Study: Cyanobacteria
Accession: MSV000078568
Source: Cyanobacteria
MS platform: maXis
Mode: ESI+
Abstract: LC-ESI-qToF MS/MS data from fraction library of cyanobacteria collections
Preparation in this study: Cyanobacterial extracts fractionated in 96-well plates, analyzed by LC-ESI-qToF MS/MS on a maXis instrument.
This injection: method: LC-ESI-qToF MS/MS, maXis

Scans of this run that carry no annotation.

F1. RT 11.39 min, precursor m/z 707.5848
Ion m/z | 137.1360 | 142.9370 | 150.0585 | 217.1484 | 238.2288 | 277.1004 | 303.1880 | 395.4519 | 404.9092 | 438.5066 | 494.5566 | 495.5735 | 551.3295 | 574.5120 | 631.4971 | 663.4562 | 665.4799 | 704.7765 | 704.8195 | 705.4243 | 705.4726 | 705.5804
RelativeIntensity | 276 | 288 | 403 | 339 | 282 | 295 | 282 | 295 | 282 | 301 | 493 | 276 | 487 | 339 | 301 | 493 | 480 | 327 | 628 | 346 | 999 | 403

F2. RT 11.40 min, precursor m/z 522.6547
Ion m/z | 242.2379 | 270.3162 | 271.3134 | 282.2780 | 320.8667 | 421.3076 | 423.2620 | 449.9130 | 480.5158 | 481.5118 | 489.3199 | 519.3207 | 519.4734 | 519.8132 | 520.3672 | 520.4769 | 520.5793 | 520.7454
RelativeIntensity | 45 | 223 | 90 | 64 | 69 | 44 | 46 | 52 | 118 | 46 | 47 | 47 | 999 | 44 | 50 | 753 | 91 | 50

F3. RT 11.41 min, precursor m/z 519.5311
Ion m/z | 161.0935 | 216.0677 | 216.9255 | 243.9628 | 270.3150 | 271.3178 | 292.1513 | 312.3261 | 379.9146 | 389.2089 | 441.6997 | 459.9200 | 461.3592 | 473.9016 | 477.3341 | 482.3946 | 489.4387 | 500.5857 | 516.3021 | 516.7859 | 517.4670 | 517.5447
RelativeIntensity | 276 | 205 | 256 | 225 | 999 | 261 | 225 | 215 | 241 | 200 | 230 | 205 | 313 | 287 | 220 | 261 | 292 | 205 | 220 | 251 | 768 | 384

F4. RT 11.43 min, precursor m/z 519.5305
Ion m/z | 204.8773 | 268.3015 | 270.3157 | 277.7503 | 283.3359 | 284.3047 | 311.2550 | 312.8191 | 355.1541 | 357.0127 | 357.8027 | 378.2454 | 453.2626 | 454.9714 | 455.8079 | 492.5434 | 502.5339 | 509.3457 | 516.3066 | 517.2364 | 517.3689 | 517.4590
RelativeIntensity | 234 | 265 | 800 | 265 | 270 | 229 | 234 | 255 | 275 | 280 | 234 | 240 | 260 | 245 | 275 | 250 | 240 | 260 | 255 | 240 | 489 | 999

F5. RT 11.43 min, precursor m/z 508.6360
Ion m/z | 108.0741 | 156.1768 | 218.0732 | 226.9504 | 230.1118 | 237.9742 | 254.2905 | 257.2771 | 257.3090 | 261.2466 | 282.3086 | 318.7858 | 354.8879 | 421.2184 | 439.1720 | 441.2987 | 445.9551 | 462.2921 | 464.5299 | 469.3234 | 495.4401 | 505.5269
RelativeIntensity | 432 | 432 | 607 | 638 | 443 | 556 | 453 | 607 | 412 | 443 | 999 | 474 | 463 | 556 | 432 | 422 | 638 | 525 | 443 | 525 | 474 | 463

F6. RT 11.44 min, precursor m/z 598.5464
Ion m/z | 158.9605 | 211.1129 | 226.9524 | 248.8607 | 249.1150 | 311.2971 | 338.2388 | 341.3271 | 361.7088 | 362.9325 | 368.3196 | 430.9044 | 432.1139 | 488.3528 | 492.5522 | 523.4347 | 534.5185 | 535.4554 | 595.3824 | 595.8491 | 596.5882 | 596.8549
RelativeIntensity | 408 | 602 | 999 | 473 | 569 | 655 | 419 | 451 | 505 | 763 | 505 | 602 | 505 | 462 | 580 | 430 | 655 | 451 | 623 | 569 | 440 | 537

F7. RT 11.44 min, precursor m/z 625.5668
Ion m/z | 96.0913 | 158.9718 | 172.0971 | 173.0276 | 268.2950 | 294.9302 | 311.2876 | 340.3512 | 362.9170 | 409.1931 | 417.1974 | 421.7862 | 422.8780 | 521.5790 | 559.2956 | 559.4180 | 594.6063 | 622.4501 | 622.6505 | 623.5176 | 623.5956 | 623.7365
RelativeIntensity | 627 | 820 | 865 | 746 | 865 | 671 | 880 | 731 | 656 | 686 | 641 | 746 | 790 | 775 | 805 | 656 | 641 | 641 | 641 | 955 | 999 | 760

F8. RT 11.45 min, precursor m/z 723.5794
Ion m/z | 127.0373 | 158.9660 | 211.2057 | 237.2265 | 243.0818 | 285.2405 | 311.2625 | 469.2774 | 470.2783 | 473.3160 | 495.2925 | 583.4568 | 588.4564 | 643.4249 | 657.4120 | 659.4199 | 685.4348 | 686.4362 | 719.8162 | 720.8187 | 721.4746 | 721.5814
RelativeIntensity | 237 | 250 | 364 | 326 | 284 | 389 | 207 | 982 | 411 | 233 | 999 | 212 | 233 | 305 | 275 | 546 | 610 | 309 | 330 | 292 | 322 | 512

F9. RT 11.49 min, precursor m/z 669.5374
Ion m/z | 124.0367 | 144.9385 | 167.0451 | 237.2296 | 311.2909 | 331.2102 | 369.1955 | 430.9119 | 533.4573 | 556.4866 | 576.6000 | 589.5001 | 597.4643 | 598.4797 | 599.3928 | 600.5421 | 665.4749 | 665.6096 | 666.5189 | 666.5648 | 666.7152 | 667.4906
RelativeIntensity | 504 | 504 | 455 | 445 | 633 | 415 | 415 | 919 | 435 | 504 | 495 | 425 | 475 | 633 | 435 | 425 | 722 | 495 | 999 | 722 | 475 | 692

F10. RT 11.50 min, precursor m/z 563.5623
Ion m/z | 142.9393 | 158.9643 | 191.1818 | 226.9526 | 246.2252 | 252.2217 | 260.2365 | 283.3163 | 301.8149 | 311.2610 | 362.9289 | 396.3518 | 404.2661 | 430.9140 | 516.4756 | 529.4812 | 544.5649 | 546.4882 | 547.4910 | 560.4817 | 561.3920 | 561.4847
RelativeIntensity | 395 | 406 | 418 | 778 | 325 | 528 | 308 | 261 | 261 | 255 | 325 | 273 | 290 | 633 | 383 | 436 | 250 | 999 | 308 | 302 | 453 | 610

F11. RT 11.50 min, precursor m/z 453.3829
Ion m/z | 111.1176 | 158.9620 | 166.0896 | 181.2208 | 184.8928 | 187.0381 | 188.0378 | 214.2530 | 228.2686 | 235.0889 | 237.1099 | 267.2962 | 281.1569 | 298.3096 | 302.2541 | 315.1855 | 371.2972 | 393.3982 | 419.4250 | 420.4191 | 450.3409 | 451.2957
RelativeIntensity | 157 | 135 | 157 | 150 | 139 | 999 | 187 | 146 | 172 | 143 | 150 | 132 | 194 | 172 | 168 | 150 | 157 | 139 | 157 | 157 | 205 | 135

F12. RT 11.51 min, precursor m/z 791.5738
Ion m/z | 117.0918 | 123.0789 | 158.9640 | 183.1356 | 226.9501 | 254.8990 | 273.1440 | 281.0735 | 446.9482 | 495.2946 | 496.2917 | 497.3060 | 592.8087 | 720.5912 | 721.4835 | 723.5024 | 724.5037 | 725.5034 | 755.3411 | 788.5878 | 789.5742 | 789.7036
RelativeIntensity | 56 | 54 | 87 | 56 | 121 | 57 | 55 | 55 | 57 | 77 | 79 | 105 | 84 | 78 | 82 | 999 | 550 | 129 | 58 | 80 | 72 | 72
